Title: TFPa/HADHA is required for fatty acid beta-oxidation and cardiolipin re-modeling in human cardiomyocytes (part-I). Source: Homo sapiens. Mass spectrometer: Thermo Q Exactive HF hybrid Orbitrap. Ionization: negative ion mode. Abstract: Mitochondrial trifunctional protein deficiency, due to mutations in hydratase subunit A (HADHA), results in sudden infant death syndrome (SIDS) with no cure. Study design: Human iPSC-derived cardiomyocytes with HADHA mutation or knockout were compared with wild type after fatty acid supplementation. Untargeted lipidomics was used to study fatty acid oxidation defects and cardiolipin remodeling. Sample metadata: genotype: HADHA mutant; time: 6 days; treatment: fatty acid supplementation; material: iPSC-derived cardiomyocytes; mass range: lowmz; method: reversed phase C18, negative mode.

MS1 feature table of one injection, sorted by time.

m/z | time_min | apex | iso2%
330.9998 | 0.43 | 2.5e5 | -
198.0588 | 0.43 | 1.8e5 | -
248.9967 | 0.43 | 1.6e5 | -
142.9741 | 0.44 | 8.5e5 | -
203.0820 | 0.44 | 8.1e5 | -
130.9430 | 0.44 | 7.6e5 | -
212.1317 | 0.44 | 7.6e5 | -
255.0097 | 0.44 | 4.6e5 | -
101.9324 | 0.44 | 3.5e5 | -
122.0347 | 0.44 | 3.0e5 | -
216.0306 | 0.44 | 2.8e5 | -
181.0086 | 0.44 | 2.7e5 | -
121.0395 | 0.44 | 2.6e5 | -
258.0802 | 0.44 | 2.1e5 | -
427.0188 | 0.44 | 2.0e5 | -
102.9307 | 0.44 | 1.5e5 | -
229.0866 | 0.45 | 1.0e6 | -
259.0975 | 0.45 | 7.9e5 | -
214.0506 | 0.45 | 6.9e5 | -
115.9194 | 0.45 | 6.4e5 | -
159.0554 | 0.45 | 5.0e5 | -
174.0552 | 0.45 | 4.6e5 | -
232.0588 | 0.45 | 4.0e5 | -
365.1395 | 0.45 | 3.6e5 | -
123.0439 | 0.45 | 3.6e5 | -
233.0025 | 0.45 | 2.7e5 | -
297.1343 | 0.45 | 2.7e5 | -
146.0237 | 0.45 | 2.4e5 | -
173.0712 | 0.45 | 2.0e5 | -
395.1499 | 0.45 | 1.8e5 | -
343.1398 | 0.45 | 1.7e5 | -
241.0727 | 0.45 | 1.6e5 | -
292.9662 | 0.45 | 1.6e5 | -
267.1603 | 0.45 | 1.4e5 | -
118.0399 | 0.46 | 5.7e5 | -
116.9333 | 0.46 | 3.6e5 | -
172.0395 | 0.46 | 2.5e5 | -
118.0035 | 0.46 | 2.3e5 | -
240.9937 | 0.46 | 1.9e5 | -
115.0753 | 0.46 | 1.3e5 | -
163.0326 | 0.46 | 8.4e5 | -
335.1289 | 0.46 | 4.6e5 | -
135.0440 | 0.46 | 3.3e5 | -
262.9762 | 0.46 | 2.6e5 | -
197.0714 | 0.46 | 2.2e5 | -
148.0506 | 0.46 | 2.2e5 | -
138.0183 | 0.46 | 1.8e5 | -
146.0349 | 0.46 | 1.6e5 | -
144.0192 | 0.46 | 1.5e5 | -
122.0317 | 0.46 | 1.4e5 | -
211.0971 | 0.46 | 1.2e5 | -
151.0614 | 0.46 | 1.2e5 | -
131.0603 | 0.47 | 7.4e5 | -
144.0444 | 0.47 | 3.4e5 | -
151.0391 | 0.47 | 2.8e5 | -
107.0238 | 0.47 | 2.2e5 | -
261.9785 | 0.47 | 1.4e5 | -
159.0302 | 0.47 | 1.2e5 | -
138.0186 | 0.48 | 6.7e5 | -
129.9746 | 0.48 | 4.3e5 | -
378.2757 | 0.48 | 2.1e5 | -
129.0910 | 0.48 | 1.6e5 | -
105.0446 | 0.48 | 1.5e5 | -
376.2162 | 0.48 | 1.4e5 | -
213.1491 | 0.48 | 1.4e5 | -
123.0188 | 0.48 | 1.3e5 | -
232.9752 | 0.48 | 4.5e5 | -
293.1761 | 0.48 | 1.7e5 | -
165.0401 | 0.48 | 1.7e5 | -
305.1184 | 0.48 | 1.3e5 | -
212.1281 | 0.49 | 5.1e5 | -
166.9776 | 0.49 | 2.9e5 | -
254.9117 | 0.49 | 1.8e5 | -
250.9564 | 0.49 | 1.5e5 | -
169.0861 | 0.49 | 1.2e5 | -
116.9273 | 0.50 | 9.0e5 | -
150.0009 | 0.50 | 4.9e5 | -
114.9351 | 0.50 | 4.0e5 | -
199.0760 | 0.50 | 2.1e5 | -
239.1288 | 0.51 | 9.1e5 | -
250.0477 | 0.51 | 2.7e5 | -
195.1384 | 0.51 | 1.7e5 | -
143.1066 | 0.51 | 4.1e5 | -
152.0343 | 0.51 | 1.6e5 | -
316.9845 | 0.51 | 1.4e5 | -
194.9054 | 0.51 | 1.4e5 | -
160.9345 | 0.52 | 2.5e5 | -
365.1185 | 0.53 | 2.0e5 | -
100.9324 | 0.54 | 1.0e6 | -
402.2611 | 0.54 | 4.1e5 | -
375.2419 | 0.54 | 3.1e5 | -
143.9904 | 0.54 | 2.7e5 | -
212.0934 | 0.54 | 1.9e5 | -
212.0862 | 0.54 | 7.7e5 | -
212.0590 | 0.54 | 3.2e5 | -
185.1111 | 0.55 | 4.0e5 | -
212.1001 | 0.55 | 1.3e5 | -
116.9713 | 0.56 | 2.9e5 | -
241.1806 | 0.56 | 1.8e5 | -
289.0871 | 0.56 | 1.7e5 | -
119.9458 | 0.57 | 3.8e5 | -
381.2285 | 0.57 | 1.4e5 | -
273.0923 | 0.58 | 4.9e5 | -
370.2598 | 0.58 | 2.0e5 | -
121.9428 | 0.58 | 1.7e5 | -
143.9145 | 0.59 | 5.5e5 | -
372.2757 | 0.59 | 1.3e5 | -
265.1480 | 0.60 | 9.1e5 | -
239.0594 | 0.60 | 8.6e5 | -
297.1530 | 0.60 | 6.5e5 | -
223.0278 | 0.60 | 2.2e5 | -
534.2276 | 0.61 | 9.4e5 | -
134.8935 | 0.61 | 7.8e5 | -
492.1812 | 0.61 | 6.9e5 | -
132.0192 | 0.61 | 5.7e5 | -
117.9275 | 0.61 | 4.7e5 | -
227.2014 | 0.61 | 2.8e5 | -
448.2456 | 0.61 | 2.1e5 | -
173.1036 | 0.61 | 2.1e5 | -
114.9328 | 0.61 | 2.0e5 | -
218.0057 | 0.61 | 1.8e5 | -
102.5572 | 0.61 | 1.7e5 | -
199.1698 | 0.61 | 1.7e5 | -
109.3100 | 0.61 | 1.4e5 | -
284.9905 | 0.61 | 1.4e5 | -
108.5686 | 0.62 | 6.3e5 | -
105.0624 | 0.62 | 5.3e5 | -
289.1793 | 0.62 | 4.9e5 | -
358.2129 | 0.62 | 4.4e5 | -
459.2609 | 0.62 | 4.3e5 | -
116.0242 | 0.62 | 3.4e5 | -
102.5552 | 0.62 | 3.2e5 | -
108.8172 | 0.62 | 3.0e5 | -
101.9325 | 0.62 | 3.0e5 | -
246.9811 | 0.62 | 2.4e5 | -
105.0646 | 0.62 | 2.4e5 | -
809.5193 | 0.62 | 2.4e5 | -
212.0216 | 0.63 | 3.3e5 | -
243.1963 | 0.63 | 2.1e5 | -
212.0189 | 0.64 | 7.7e5 | -
328.9844 | 0.64 | 1.6e5 | -
136.8906 | 0.65 | 2.3e5 | -
188.9709 | 0.65 | 1.7e5 | -
299.0061 | 0.65 | 1.3e5 | -
156.0558 | 0.65 | 1.9e5 | -
212.0844 | 0.66 | 7.7e5 | -
473.2183 | 0.66 | 3.5e5 | -
365.1182 | 0.66 | 2.1e5 | -
211.1335 | 0.66 | 1.4e5 | -
146.9649 | 0.67 | 1.0e6 | -
299.0809 | 0.68 | 2.9e5 | -
448.2819 | 0.68 | 1.7e5 | -
211.2283 | 0.68 | 1.4e5 | -
118.0398 | 0.69 | 5.2e5 | -
393.1720 | 0.69 | 1.3e5 | -
225.1855 | 0.69 | 2.0e5 | -
397.2348 | 0.70 | 1.9e5 | -
212.1302 | 0.71 | 7.3e5 | -
374.2912 | 0.71 | 5.7e5 | -
119.9458 | 0.71 | 4.0e5 | -
350.2467 | 0.71 | 1.4e5 | -
212.0155 | 0.72 | 5.3e5 | -
141.0000 | 0.72 | 4.5e5 | -
197.0966 | 0.72 | 8.6e5 | -
293.1790 | 0.72 | 8.6e5 | -
271.2279 | 0.72 | 8.5e5 | -
340.2493 | 0.72 | 7.9e5 | -
143.9146 | 0.72 | 7.1e5 | -
225.1492 | 0.72 | 3.1e5 | -
295.2278 | 0.72 | 2.9e5 | -
407.1874 | 0.72 | 2.8e5 | -
383.1429 | 0.72 | 1.9e5 | -
160.8410 | 0.72 | 1.9e5 | -
330.2208 | 0.72 | 1.9e5 | -
372.2757 | 0.72 | 1.4e5 | -
212.9265 | 0.72 | 1.3e5 | -
313.0786 | 0.73 | 1.0e6 | -
227.2014 | 0.73 | 4.4e5 | -
356.2809 | 0.73 | 4.2e5 | -
297.2436 | 0.73 | 1.9e5 | -
205.1230 | 0.73 | 1.6e5 | -
139.0390 | 0.74 | 4.1e5 | -
223.1701 | 0.74 | 2.0e5 | -
369.2412 | 0.74 | 1.2e5 | -
116.9713 | 0.76 | 3.0e5 | -
122.0348 | 0.76 | 2.5e5 | -
117.0446 | 0.76 | 1.4e5 | -
212.1282 | 0.76 | 5.0e5 | -
162.8382 | 0.76 | 1.9e5 | -
212.0221 | 0.77 | 2.9e5 | -
119.9458 | 0.79 | 5.1e5 | -
212.0557 | 0.80 | 2.1e5 | -
121.9429 | 0.80 | 1.7e5 | -
116.9333 | 0.81 | 1.3e5 | -
299.0063 | 0.82 | 1.3e5 | -
143.9904 | 0.83 | 2.1e5 | -
119.9458 | 0.83 | 5.4e5 | -
100.9324 | 0.84 | 8.2e5 | -
325.1843 | 0.84 | 4.7e5 | -
148.0506 | 0.87 | 1.7e5 | -
136.0505 | 0.88 | 1.3e5 | -
122.0348 | 0.89 | 2.4e5 | -
143.9904 | 0.90 | 2.2e5 | -
547.1842 | 0.90 | 1.4e5 | -
121.9429 | 0.91 | 1.7e5 | -
181.0086 | 0.91 | 1.3e5 | -
212.1296 | 0.92 | 6.5e5 | -
212.0154 | 0.92 | 4.9e5 | -
199.1698 | 0.94 | 9.1e5 | -
545.1870 | 0.94 | 4.8e5 | -
212.0221 | 0.94 | 2.5e5 | -
342.2649 | 0.94 | 1.6e5 | -
100.9324 | 0.95 | 9.3e5 | -
569.2314 | 0.95 | 4.8e5 | -
572.2058 | 0.95 | 4.0e5 | -
353.2124 | 0.95 | 4.0e5 | -
555.2156 | 0.95 | 2.6e5 | -
253.2171 | 0.95 | 2.2e5 | -
273.0923 | 0.95 | 1.3e5 | -
212.0860 | 0.95 | 7.6e5 | -
356.2808 | 0.96 | 4.5e5 | -
236.9712 | 0.99 | 1.2e5 | -
106.0398 | 1.00 | 5.7e5 | -
120.0555 | 1.00 | 4.6e5 | -
112.9844 | 1.00 | 1.7e5 | -
466.3651 | 1.00 | 1.4e5 | -
233.1545 | 1.01 | 7.3e5 | -
339.1999 | 1.01 | 6.3e5 | -
480.3812 | 1.01 | 1.9e5 | -
483.3554 | 1.01 | 1.4e5 | -
297.2435 | 1.01 | 6.0e5 | -
509.2888 | 1.01 | 2.4e5 | -
500.2787 | 1.02 | 2.8e5 | -
500.3597 | 1.02 | 1.6e5 | -
354.2650 | 1.03 | 1.5e5 | -
212.0217 | 1.03 | 3.9e5 | -
212.0154 | 1.05 | 5.0e5 | -
134.8935 | 1.05 | 4.3e5 | -
225.1856 | 1.07 | 2.1e5 | -
221.1544 | 1.08 | 1.6e5 | -
279.2329 | 1.09 | 3.3e5 | -
250.1450 | 1.11 | 3.0e5 | -
212.1355 | 1.12 | 1.8e5 | -
120.0555 | 1.12 | 4.0e5 | -
118.0035 | 1.12 | 2.0e5 | -
132.0192 | 1.13 | 5.6e5 | -
212.9269 | 1.14 | 2.0e5 | -
211.2290 | 1.14 | 2.0e5 | -
213.1855 | 1.15 | 3.9e5 | -
122.0348 | 1.15 | 2.5e5 | -
215.8965 | 1.15 | 1.2e5 | -
118.0399 | 1.17 | 5.1e5 | -
120.0555 | 1.18 | 5.0e5 | -
532.2661 | 1.19 | 2.0e5 | -
547.2852 | 1.19 | 1.9e5 | -
111.0188 | 1.19 | 1.3e5 | -
212.0863 | 1.20 | 7.9e5 | -
486.2603 | 1.20 | 2.1e5 | -
141.0000 | 1.20 | 4.5e5 | -
522.2370 | 1.20 | 3.2e5 | -
549.2563 | 1.20 | 2.2e5 | -
116.0694 | 1.20 | 1.5e5 | -
604.2406 | 1.20 | 1.5e5 | -
546.2818 | 1.21 | 7.2e5 | -
134.8935 | 1.21 | 6.3e5 | -
122.0347 | 1.21 | 2.8e5 | -
628.2850 | 1.21 | 2.4e5 | -
554.3466 | 1.21 | 1.7e5 | -
117.0446 | 1.21 | 1.5e5 | -
133.0131 | 1.21 | 1.3e5 | -
450.1665 | 1.21 | 1.3e5 | -
614.2692 | 1.21 | 1.3e5 | -
473.2824 | 1.21 | 1.2e5 | -
106.0398 | 1.23 | 5.6e5 | -
212.1323 | 1.24 | 7.0e5 | -
112.9844 | 1.24 | 1.8e5 | -
108.0191 | 1.24 | 1.4e5 | -
127.0001 | 1.25 | 6.9e5 | -
165.0400 | 1.25 | 5.3e5 | -
119.9458 | 1.25 | 4.0e5 | -
251.2017 | 1.25 | 2.9e5 | -
136.8906 | 1.25 | 1.9e5 | -
299.0062 | 1.26 | 1.4e5 | -
181.0086 | 1.26 | 1.2e5 | -
141.0000 | 1.26 | 4.4e5 | -
554.2896 | 1.27 | 1.4e5 | -
301.1598 | 1.28 | 5.2e5 | -
118.0399 | 1.28 | 5.1e5 | -
458.3490 | 1.28 | 3.4e5 | -
116.0242 | 1.28 | 2.6e5 | -
212.0215 | 1.29 | 4.6e5 | -
344.2807 | 1.31 | 3.3e5 | -
299.2018 | 1.31 | 2.9e5 | -
393.2952 | 1.31 | 1.3e5 | -
368.2470 | 1.31 | 1.2e5 | -
599.3209 | 1.32 | 3.8e5 | -
117.9275 | 1.32 | 1.7e5 | -
530.3021 | 1.33 | 1.5e5 | -
212.1287 | 1.34 | 6.3e5 | -
540.3313 | 1.34 | 4.2e5 | -
580.3625 | 1.35 | 2.9e5 | -
524.2999 | 1.35 | 1.2e5 | -
212.0182 | 1.35 | 7.2e5 | -
140.9999 | 1.35 | 4.1e5 | -
116.9333 | 1.36 | 1.6e5 | -
222.9364 | 1.36 | 1.2e5 | -
452.2788 | 1.37 | 1.4e5 | -
502.3756 | 1.37 | 1.3e5 | -
116.9273 | 1.38 | 9.5e5 | -
121.9429 | 1.38 | 1.5e5 | -
266.1790 | 1.38 | 1.3e5 | -
478.2945 | 1.39 | 1.4e5 | -
212.0154 | 1.40 | 5.5e5 | -
470.3484 | 1.41 | 1.2e5 | -
484.3647 | 1.44 | 4.7e5 | -
212.0522 | 1.44 | 1.7e5 | -
361.1874 | 1.44 | 1.4e5 | -
489.2600 | 1.44 | 8.1e5 | -
120.0555 | 1.44 | 4.4e5 | -
116.9273 | 1.45 | 1.0e6 | -
106.0398 | 1.45 | 5.3e5 | -
480.2733 | 1.45 | 2.1e5 | -
171.1018 | 1.45 | 1.5e5 | -
186.1129 | 1.46 | 1.7e5 | -
145.0509 | 1.47 | 2.1e5 | -
121.9428 | 1.47 | 1.4e5 | -
212.0192 | 1.48 | 7.3e5 | -
127.0001 | 1.48 | 7.0e5 | -
119.9458 | 1.48 | 4.8e5 | -
212.0556 | 1.48 | 1.9e5 | -
301.1597 | 1.49 | 1.0e6 | -
580.3624 | 1.49 | 4.8e5 | -
697.3581 | 1.49 | 1.3e5 | -
109.0395 | 1.50 | 4.0e5 | -
478.2941 | 1.50 | 3.9e5 | -
243.9531 | 1.50 | 1.2e5 | -
568.3625 | 1.53 | 5.9e5 | -
554.3466 | 1.53 | 1.6e5 | -
208.3518 | 1.53 | 1.3e5 | -
215.8988 | 1.53 | 1.3e5 | -
327.2330 | 1.53 | 6.6e5 | -
140.9999 | 1.53 | 4.2e5 | -
143.9145 | 1.53 | 3.9e5 | -
211.2276 | 1.53 | 1.7e5 | -
212.9265 | 1.53 | 1.5e5 | -
212.1001 | 1.53 | 1.3e5 | -
530.2893 | 1.54 | 1.7e5 | -
212.0523 | 1.54 | 1.3e5 | -
156.9800 | 1.55 | 1.3e5 | -
436.2834 | 1.56 | 7.3e5 | -
339.2329 | 1.56 | 3.6e5 | -
116.9273 | 1.57 | 9.9e5 | -
186.1129 | 1.58 | 1.7e5 | -
212.1342 | 1.59 | 4.3e5 | -
121.9429 | 1.59 | 1.3e5 | -
506.2890 | 1.61 | 3.4e5 | -
116.9713 | 1.61 | 2.8e5 | -
143.9904 | 1.61 | 2.2e5 | -
212.0973 | 1.61 | 1.4e5 | -
212.0167 | 1.61 | 6.7e5 | -
112.9844 | 1.61 | 1.9e5 | -
556.3047 | 1.63 | 1.6e5 | -
212.0651 | 1.63 | 6.6e5 | -
120.0555 | 1.63 | 4.8e5 | -
368.2469 | 1.64 | 1.3e5 | -
544.3180 | 1.66 | 5.9e5 | -
636.3502 | 1.66 | 2.9e5 | -
570.3417 | 1.66 | 2.6e5 | -
571.3381 | 1.66 | 2.5e5 | -
494.3252 | 1.66 | 2.3e5 | -
650.3660 | 1.66 | 2.3e5 | -
546.3148 | 1.66 | 1.9e5 | -
505.2552 | 1.66 | 1.9e5 | -
626.3214 | 1.66 | 1.7e5 | -
622.3344 | 1.66 | 1.5e5 | -
652.3454 | 1.66 | 1.4e5 | -
119.0239 | 1.68 | 2.9e5 | -
122.0348 | 1.68 | 2.7e5 | -
123.0552 | 1.68 | 1.5e5 | -
545.3218 | 1.68 | 1.5e5 | -
212.1310 | 1.69 | 7.3e5 | -
171.0667 | 1.69 | 1.5e5 | -
212.0850 | 1.70 | 7.5e5 | -
108.0191 | 1.70 | 1.5e5 | -
462.2994 | 1.70 | 7.8e5 | -
115.0290 | 1.70 | 1.3e5 | -
385.2361 | 1.73 | 2.6e5 | -
160.8411 | 1.73 | 1.3e5 | -
212.0210 | 1.74 | 5.7e5 | -
119.9458 | 1.74 | 3.8e5 | -
116.9273 | 1.75 | 9.9e5 | -
117.9275 | 1.75 | 1.3e5 | -
181.0086 | 1.77 | 1.3e5 | -
141.0000 | 1.78 | 4.2e5 | -
212.1341 | 1.78 | 4.4e5 | -
212.0169 | 1.80 | 7.3e5 | -
121.9428 | 1.80 | 1.7e5 | -
119.9458 | 1.80 | 5.0e5 | -
212.1279 | 1.80 | 5.0e5 | -
134.8935 | 1.81 | 4.7e5 | -
